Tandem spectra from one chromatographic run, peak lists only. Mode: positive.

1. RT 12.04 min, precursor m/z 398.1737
357.146[100] | 218.100[23] | 218.075[17] | 74.097[12] | 303.321[10] | 55.896[6]

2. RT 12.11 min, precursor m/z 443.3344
443.334[100] | 217.178[40] | 303.341[10] | 217.204[10] | 290.786[7] | 218.927[6] | 68.892[6] | 127.106[6] | 106.030[6] | 148.097[5]

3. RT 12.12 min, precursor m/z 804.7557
186.149[100] | 154.123[42] | 74.097[15] | 303.321[7] | 109.102[4] | 260.216[4] | 171.890[3] | 327.945[3] | 143.133[3]

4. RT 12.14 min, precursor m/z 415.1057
357.147[100] | 80.948[30] | 217.807[27] | 82.945[9] | 303.331[9] | 398.172[6] | 90.977[4] | 91.913[4]

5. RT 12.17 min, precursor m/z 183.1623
74.097[100] | 113.964[23] | 57.071[11] | 131.975[6] | 72.938[6] | 62.023[5]

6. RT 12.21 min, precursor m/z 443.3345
443.335[100] | 219.034[17] | 74.097[12] | 219.008[11] | 321.016[6] | 353.822[6] | 303.336[5]

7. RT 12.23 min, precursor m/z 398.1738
357.147[100] | 74.097[14] | 101.967[6] | 120.908[5] | 252.850[5]

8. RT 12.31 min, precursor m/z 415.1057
357.147[100] | 80.948[29] | 218.265[8] | 82.945[8] | 74.097[5] | 142.130[4] | 373.867[4] | 211.876[4] | 304.040[4] | 90.978[4]

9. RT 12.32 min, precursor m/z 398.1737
357.147[100] | 303.346[13] | 74.097[12] | 303.311[6] | 393.987[6]

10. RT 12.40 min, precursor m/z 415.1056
357.147[100] | 80.948[29] | 218.026[24] | 82.945[6] | 303.326[6] | 398.171[5] | 214.031[4]

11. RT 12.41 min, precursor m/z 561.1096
357.147[100] | 425.131[6] | 303.343[6] | 90.977[6] | 74.097[5] | 357.097[5] | 399.371[4] | 111.846[4] | 120.937[4]

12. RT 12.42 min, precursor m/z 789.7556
154.123[100] | 171.149[92] | 435.396[13] | 109.102[6] | 74.097[5] | 69.070[3] | 56.050[3] | 418.367[3] | 137.096[2]

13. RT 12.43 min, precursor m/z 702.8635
226.951[100] | 158.964[61] | 90.977[59] | 129.988[10] | 145.828[6] | 500.814[6] | 362.926[6] | 519.613[5] | 124.920[5]

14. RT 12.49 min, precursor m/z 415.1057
357.147[100] | 216.940[27] | 80.948[24] | 216.966[10] | 82.945[6] | 357.096[6] | 303.315[5] | 150.969[4] | 58.013[4]

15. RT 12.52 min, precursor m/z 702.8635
226.951[100] | 90.977[79] | 158.964[70] | 129.988[10] | 303.317[8] | 74.097[7] | 461.158[6] | 362.927[6] | 380.911[5] | 160.113[5]

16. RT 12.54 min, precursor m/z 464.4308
74.097[100] | 217.845[43] | 357.147[27] | 57.071[10] | 303.323[8] | 179.798[7] | 150.134[6] | 322.115[6] | 272.101[6] | 353.357[6]

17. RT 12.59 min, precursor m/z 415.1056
357.147[100] | 80.948[22] | 218.025[20] | 82.946[8] | 218.051[8] | 274.257[4] | 128.072[4] | 64.907[3]

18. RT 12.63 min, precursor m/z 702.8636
226.951[100] | 90.977[84] | 158.964[58] | 80.948[6] | 362.926[6] | 700.405[6] | 344.007[5] | 118.042[5] | 248.245[5] | 118.876[5]

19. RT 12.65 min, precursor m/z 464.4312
74.097[100] | 357.148[42] | 57.071[9] | 164.112[6] | 186.847[5]

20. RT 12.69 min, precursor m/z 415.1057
357.147[100] | 80.948[27] | 218.020[25] | 303.336[6] | 82.945[4] | 139.905[4] | 270.831[3] | 160.875[3]

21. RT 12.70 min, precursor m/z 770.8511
226.951[100] | 90.977[63] | 158.964[63] | 362.924[13] | 129.988[6] | 182.034[5] | 94.046[5]

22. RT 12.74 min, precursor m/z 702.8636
226.952[100] | 90.977[84] | 158.964[73] | 371.164[8] | 74.097[5] | 149.939[5] | 481.129[5] | 366.092[5] | 320.224[5] | 359.160[5]

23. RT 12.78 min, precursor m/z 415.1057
357.147[100] | 218.023[26] | 80.949[26] | 82.945[6] | 398.173[4] | 145.193[4]

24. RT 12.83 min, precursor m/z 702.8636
226.952[100] | 90.977[62] | 158.964[58] | 129.987[8] | 226.928[6] | 371.163[4] | 74.097[4] | 362.924[4] | 303.334[3] | 433.175[3]

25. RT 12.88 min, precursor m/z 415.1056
357.147[100] | 80.949[35] | 218.012[19] | 82.946[7] | 218.038[7]

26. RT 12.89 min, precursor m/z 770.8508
226.951[100] | 90.977[79] | 158.964[54] | 362.927[12] | 129.987[8] | 371.164[6] | 659.818[5] | 209.054[5] | 757.846[5] | 484.933[5]

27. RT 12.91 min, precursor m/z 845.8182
210.185[100] | 227.212[30] | 74.097[15] | 491.455[10] | 474.431[7] | 289.908[3] | 189.228[3] | 278.078[3] | 161.890[3] | 64.077[3]

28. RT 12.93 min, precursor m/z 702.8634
226.951[100] | 90.977[61] | 158.964[59] | 218.043[15] | 371.162[8] | 362.927[7] | 129.987[5] | 89.060[4] | 120.162[4] | 80.948[3]

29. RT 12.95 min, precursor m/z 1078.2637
1078.264[100] | 217.208[30] | 217.183[15] | 303.344[7] | 1042.102[6] | 268.811[6] | 313.968[6] | 574.751[6] | 291.146[5]

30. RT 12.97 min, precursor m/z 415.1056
357.147[100] | 217.054[23] | 80.948[18] | 217.027[12] | 303.321[8] | 82.945[7] | 90.977[5] | 359.255[4] | 379.138[4] | 356.891[4]

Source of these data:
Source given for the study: environmental samples
Instrument: Q Exactive
Study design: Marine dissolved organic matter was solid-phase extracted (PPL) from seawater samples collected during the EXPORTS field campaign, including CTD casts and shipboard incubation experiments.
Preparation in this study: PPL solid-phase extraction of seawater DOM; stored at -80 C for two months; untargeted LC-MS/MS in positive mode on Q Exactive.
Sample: setting: CTD cast seawater; material: seawater dissolved organic matter (PPL extract); method: LC-MS/MS positive mode, Q Exactive
Data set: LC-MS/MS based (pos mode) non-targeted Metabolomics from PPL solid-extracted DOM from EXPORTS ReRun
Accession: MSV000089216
